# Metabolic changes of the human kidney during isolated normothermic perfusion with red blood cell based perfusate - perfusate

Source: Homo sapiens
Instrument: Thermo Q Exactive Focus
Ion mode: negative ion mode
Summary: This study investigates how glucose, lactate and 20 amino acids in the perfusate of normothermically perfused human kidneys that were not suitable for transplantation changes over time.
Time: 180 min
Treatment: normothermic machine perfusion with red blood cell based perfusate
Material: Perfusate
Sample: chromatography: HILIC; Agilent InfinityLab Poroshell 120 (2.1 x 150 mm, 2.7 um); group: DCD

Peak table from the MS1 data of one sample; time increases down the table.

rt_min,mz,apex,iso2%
13.09,196.865,3.4e4,-
13.09,113.024,3.0e4,-
13.09,403.832,2.9e4,-
13.09,292.893,7.8e4,-
13.10,343.821,4.1e4,-
13.10,318.361,3.0e4,-
13.10,141.061,1.2e5,-
13.11,158.956,3.4e4,-
13.11,306.875,3.1e4,-
13.12,172.088,3.9e4,-
13.12,115.007,2.4e5,-
13.12,119.001,4.5e4,-
13.13,207.014,4.6e4,-
13.13,125.900,4.4e4,-
13.13,746.809,3.7e4,-
13.14,287.082,2.3e5,-
13.14,148.096,3.0e4,-
13.14,159.078,2.8e4,-
13.15,98.972,3.1e4,-
13.16,140.974,5.1e4,-
13.16,154.966,3.5e4,-
13.16,83.033,3.2e4,-
13.18,119.071,4.4e4,-
13.18,199.957,3.1e4,-
13.18,88.012,3.0e4,-
13.19,80.975,2.4e5,-
13.19,276.886,3.2e4,-
13.19,214.911,3.2e4,-
13.20,307.876,3.3e4,-
13.20,175.020,2.4e5,-
13.20,76.979,4.1e4,-
13.21,96.977,6.3e4,-
13.22,467.047,5.4e4,-
13.22,159.077,3.1e4,-
13.23,80.012,6.9e4,-
13.23,174.907,6.1e4,-
13.23,129.019,2.7e5,-
13.23,445.034,3.8e4,-
13.24,724.828,3.6e4,-
13.24,533.068,3.4e4,-
13.24,287.397,5.7e4,-
13.25,78.958,2.7e5,-
13.27,115.007,2.7e5,-
13.27,111.009,6.7e4,-
13.27,125.900,4.1e4,-
13.27,78.959,2.3e5,-
13.28,175.006,6.5e4,-
13.29,111.009,6.2e4,-
13.30,172.088,3.2e4,-
13.31,156.895,3.6e4,-
13.31,162.894,2.8e4,-
13.31,332.910,1.1e5,-
13.31,182.997,2.9e4,-
13.32,119.070,4.9e4,-
13.32,175.018,2.6e5,-
13.35,78.959,2.0e5,-
13.35,119.000,4.8e4,-
13.35,96.977,5.9e4,-
13.36,156.893,4.1e4,-
13.36,161.108,2.9e4,-
13.36,196.915,4.7e4,-
13.36,125.900,4.2e4,-
13.36,159.078,3.5e4,-
13.38,175.020,2.0e5,-
13.38,141.063,4.5e4,-
13.38,140.986,6.2e4,-
13.39,88.988,2.3e5,-
13.39,172.088,3.1e4,-
13.40,175.018,2.7e5,-
13.40,352.924,1.9e5,-
13.40,119.069,5.4e4,-
13.41,464.037,1.6e5,-
13.41,156.895,3.3e4,-
13.42,76.970,5.3e4,-
13.42,119.000,4.6e4,-
13.42,125.900,3.8e4,-
13.42,138.935,3.2e4,-
13.42,174.894,2.6e5,-
13.43,175.007,4.5e4,-
13.44,113.024,2.9e4,-
13.44,78.958,2.6e5,-
13.45,175.018,2.7e5,-
13.45,141.061,5.5e4,-
13.46,526.885,2.7e5,-
13.46,134.973,6.0e4,-
13.47,76.979,3.3e4,-
13.47,172.088,3.4e4,-
13.49,84.009,5.7e4,-
13.49,140.973,4.1e4,-
13.49,78.958,2.4e5,-
13.50,123.902,1.1e5,-
13.50,146.025,3.4e4,-
13.52,103.004,6.2e4,-
13.52,351.924,2.1e5,-
13.54,78.958,2.6e5,-
13.55,125.900,4.4e4,-
13.56,156.895,3.6e4,-
13.56,256.939,3.0e4,-
13.57,463.045,1.4e5,-
13.57,174.895,2.5e5,-
13.57,444.032,2.5e5,-
13.57,119.001,4.9e4,-
13.59,76.979,3.1e4,-
13.59,199.957,3.0e4,-
13.60,125.900,4.4e4,-
13.61,141.062,4.2e4,-
13.65,200.953,1.1e5,-
13.67,88.988,2.2e5,-
13.67,140.973,4.1e4,-
13.68,87.045,4.7e4,-
13.70,175.017,2.5e5,-
13.71,272.924,1.2e5,-
13.71,84.009,5.6e4,-
13.72,78.958,2.5e5,-
13.74,76.970,5.7e4,-
13.74,125.900,4.2e4,-
13.74,149.108,3.0e4,-
13.74,78.958,2.3e5,-
13.75,199.957,3.1e4,-
13.78,175.018,2.5e5,-
13.78,78.958,2.4e5,-
13.78,96.977,7.3e4,-
13.78,125.900,4.3e4,-
13.79,175.017,2.1e5,-
13.80,76.979,3.1e4,-
13.81,174.894,2.4e5,-
13.81,76.970,5.3e4,-
13.82,78.958,2.5e5,-
13.85,125.900,4.4e4,-
13.85,307.876,2.9e4,-
13.88,112.955,2.9e4,-
13.88,76.970,4.9e4,-
13.89,174.895,2.4e5,-
13.89,76.979,3.2e4,-
13.91,76.970,5.6e4,-
13.92,175.006,5.6e4,-
13.92,78.958,2.4e5,-
13.92,140.986,6.5e4,-
13.92,125.900,5.2e4,-
13.92,119.070,4.5e4,-
13.93,115.007,2.5e5,-
13.96,125.900,3.7e4,-
13.96,76.979,3.1e4,-
13.97,185.119,3.0e4,-
13.98,175.020,2.1e5,-
13.98,125.900,4.0e4,-
13.99,78.958,2.2e5,-
13.99,130.061,3.0e4,-
14.00,193.024,4.2e4,-
14.01,76.970,5.3e4,-
14.02,118.999,4.4e4,-
14.03,85.029,5.3e4,-
14.04,96.977,6.8e4,-
14.04,134.973,4.8e4,-
14.04,174.906,4.4e4,-
14.04,80.975,1.7e5,-
14.04,76.970,5.3e4,-
14.05,78.958,2.1e5,-
14.07,78.958,2.3e5,-
14.09,125.900,3.9e4,-
14.10,174.894,2.3e5,-
14.11,174.908,5.0e4,-
14.11,172.088,3.2e4,-
14.14,87.045,4.7e4,-
14.15,252.944,3.0e4,-
14.17,78.958,2.4e5,-
14.18,174.893,2.0e5,-
14.18,118.999,4.3e4,-
14.18,140.972,3.1e4,-
14.20,76.970,6.0e4,-
14.20,125.900,4.2e4,-
14.20,175.019,2.1e5,-
14.22,175.005,4.9e4,-
14.22,125.900,4.9e4,-
14.22,131.071,5.7e4,-
14.23,159.078,3.1e4,-
14.24,175.018,2.3e5,-
14.25,78.958,2.0e5,-
14.25,196.914,5.9e4,-
14.26,174.907,3.7e4,-
14.27,80.975,1.6e5,-
14.27,76.970,6.0e4,-
14.29,117.056,3.6e4,-
14.31,78.958,2.3e5,-
14.31,119.070,5.2e4,-
14.31,125.900,4.0e4,-
14.31,84.009,4.6e4,-
14.31,182.997,2.9e4,-
14.32,156.895,3.2e4,-
14.34,78.958,2.0e5,-
14.34,276.886,4.4e4,-
14.35,88.988,1.8e5,-
14.35,76.970,5.4e4,-
14.35,175.019,2.1e5,-
14.36,174.892,1.6e5,-
14.37,76.970,5.5e4,-
14.38,85.029,5.6e4,-
14.38,84.009,5.0e4,-
14.39,174.894,2.1e5,-
14.39,119.000,4.7e4,-
14.40,156.894,2.9e4,-
14.41,113.024,3.0e4,-
14.42,101.061,5.6e4,-
14.42,125.900,5.0e4,-
14.43,78.958,2.1e5,-
14.44,175.018,2.1e5,-
14.45,76.970,5.7e4,-
14.45,156.894,3.1e4,-
14.46,125.900,4.1e4,-
14.47,174.896,2.1e5,-
14.47,119.000,5.0e4,-
14.48,119.070,4.9e4,-
14.49,174.900,6.3e4,-
14.50,174.893,1.9e5,-
14.50,78.958,2.1e5,-
14.50,111.000,5.3e4,-
14.51,84.009,4.7e4,-
14.51,115.007,2.3e5,-
14.52,175.018,2.1e5,-
14.52,119.069,5.1e4,-
14.52,76.979,2.9e4,-
14.52,156.895,2.9e4,-
14.53,111.000,4.3e4,-
14.54,76.970,6.0e4,-
14.56,98.967,4.8e4,-
14.56,125.900,4.7e4,-
14.57,119.000,5.2e4,-
14.58,174.895,2.1e5,-
14.58,90.028,5.1e4,-
14.60,174.907,3.9e4,-
14.61,175.020,1.8e5,-
14.62,78.958,2.2e5,-
14.62,274.916,3.7e4,-
14.63,414.858,2.9e4,-
14.63,125.900,4.4e4,-
14.65,76.979,2.9e4,-
14.66,111.009,5.9e4,-
14.66,125.900,4.3e4,-
14.69,638.006,7.5e4,-
14.69,76.970,5.6e4,-
14.69,197.942,2.9e4,-
14.70,78.958,2.0e5,-
14.72,84.009,4.7e4,-
14.72,119.000,4.9e4,-
14.72,156.893,2.9e4,-
14.73,174.895,2.0e5,-
14.73,76.970,6.0e4,-
14.75,115.007,2.3e5,-
14.76,78.958,2.0e5,-
14.76,172.088,3.1e4,-
14.77,125.900,3.4e4,-
14.78,76.970,5.9e4,-
14.78,119.001,5.3e4,-
14.79,78.958,2.1e5,-
14.80,119.069,4.9e4,-
14.81,78.958,1.9e5,-
14.81,174.893,1.5e5,-
14.83,175.019,2.0e5,-
14.83,174.907,3.4e4,-
14.85,84.009,5.0e4,-
14.86,78.958,1.9e5,-
14.87,174.898,9.1e4,-
14.89,88.040,8.3e4,-
14.89,76.970,5.7e4,-
14.89,101.024,1.2e5,-
14.89,85.029,5.7e4,-
14.89,125.900,4.3e4,-
14.91,76.970,5.5e4,-
14.93,78.958,1.9e5,-
14.93,175.020,1.7e5,-
14.95,174.895,2.1e5,-
14.95,96.960,3.5e4,-
14.95,175.018,2.0e5,-
14.95,174.893,1.4e5,-
14.96,119.070,5.7e4,-
14.96,74.033,3.5e4,-
14.97,125.900,4.0e4,-
14.97,176.064,3.0e4,-
15.00,175.020,1.7e5,-
15.00,78.958,1.9e5,-
15.00,76.970,5.8e4,-
15.00,174.899,5.0e4,-
15.01,92.034,2.1e5,-
15.07,116.072,5.5e4,-
15.07,84.009,4.6e4,-
15.08,76.970,6.4e4,-
15.10,76.970,6.3e4,-
15.11,348.104,1.1e5,-
15.12,174.893,1.6e5,-
15.12,113.024,3.0e4,-
15.13,125.900,3.8e4,-
15.14,78.958,2.0e5,-
15.14,358.906,5.2e4,-
15.15,174.908,4.1e4,-
15.15,175.020,1.8e5,-
15.17,125.900,3.6e4,-
15.25,78.958,2.0e5,-
15.25,76.970,5.9e4,-
15.27,175.018,1.8e5,-
15.27,125.900,4.3e4,-
15.28,78.958,1.6e5,-
15.29,125.900,3.7e4,-
15.30,88.040,1.1e5,-
15.31,90.028,5.1e4,-
15.32,76.970,5.7e4,-
15.33,175.016,1.3e5,-
15.33,78.958,1.7e5,-
15.34,125.900,3.6e4,-
15.36,76.970,5.3e4,-
15.36,156.894,3.5e4,-
15.39,78.958,1.9e5,-
15.43,174.893,1.6e5,-
15.43,125.900,4.5e4,-
15.46,151.040,3.7e4,-
15.46,185.118,2.9e4,-
15.48,174.896,1.8e5,-
15.48,156.895,3.1e4,-
15.49,78.958,1.7e5,-
15.49,96.977,9.3e4,-
15.51,125.900,3.9e4,-
15.52,272.888,1.4e5,-
15.52,252.944,2.9e4,-
15.53,78.958,1.7e5,-
15.55,125.900,3.6e4,-
15.56,98.967,4.8e4,-
15.56,174.900,4.6e4,-
15.57,196.903,2.9e4,-
15.58,174.893,1.5e5,-
15.58,174.900,5.2e4,-
15.59,76.970,6.7e4,-
15.59,196.904,3.9e4,-
15.59,125.900,3.9e4,-
15.61,125.900,3.4e4,-
15.62,117.056,4.1e4,-
15.62,174.908,3.9e4,-
15.62,145.051,3.3e4,-
15.62,118.999,5.0e4,-
15.64,78.958,1.6e5,-
15.65,140.986,8.4e4,-
15.65,196.904,3.5e4,-
15.67,76.970,5.9e4,-
15.67,175.005,3.4e4,-
15.68,78.959,1.2e5,-
15.69,424.077,3.2e4,-
15.70,78.958,1.7e5,-
15.70,175.019,1.7e5,-
15.70,124.040,6.8e4,-
15.71,174.893,1.6e5,-
15.73,96.977,8.3e4,-
15.73,76.970,5.3e4,-
15.74,105.019,1.4e5,-
15.76,196.903,3.3e4,-
15.76,136.991,6.7e4,-
15.80,175.016,1.2e5,-
15.82,119.070,5.3e4,-
15.83,76.970,7.6e4,-
15.83,175.007,3.5e4,-
15.85,78.958,1.8e5,-
15.85,174.893,1.5e5,-
15.85,228.009,3.2e4,-
15.86,76.970,5.9e4,-
15.86,196.904,3.8e4,-
15.86,159.078,2.9e4,-
15.89,125.900,4.2e4,-
15.89,130.060,3.0e4,-
15.89,174.900,5.4e4,-
15.91,78.958,1.5e5,-
15.92,174.893,1.4e5,-
15.94,76.970,5.3e4,-
15.94,125.900,3.8e4,-
15.95,175.006,3.4e4,-
15.96,174.893,1.5e5,-
15.98,78.958,1.7e5,-
15.98,76.970,5.8e4,-
16.00,185.140,7.9e4,-
16.00,272.882,3.0e4,-
16.01,174.900,4.1e4,-
16.02,175.018,1.5e5,-
16.02,119.069,5.1e4,-
16.02,140.121,5.7e4,-
16.03,78.958,1.7e5,-
16.04,125.900,3.7e4,-
16.05,183.130,1.5e5,-
16.06,174.895,1.6e5,-
16.07,174.893,1.5e5,-
16.07,196.904,4.2e4,-
16.07,125.900,4.0e4,-
16.13,174.907,3.3e4,-
16.14,78.958,1.6e5,-
16.14,159.077,3.0e4,-
16.17,78.958,1.8e5,-
16.19,76.970,6.8e4,-
16.19,85.029,5.1e4,-
16.23,174.893,1.3e5,-
16.24,146.101,1.2e5,-
16.24,92.034,2.5e5,-
16.27,76.970,6.8e4,-
16.29,78.959,1.0e5,-
16.31,111.009,6.3e4,-
16.32,236.971,3.4e4,-
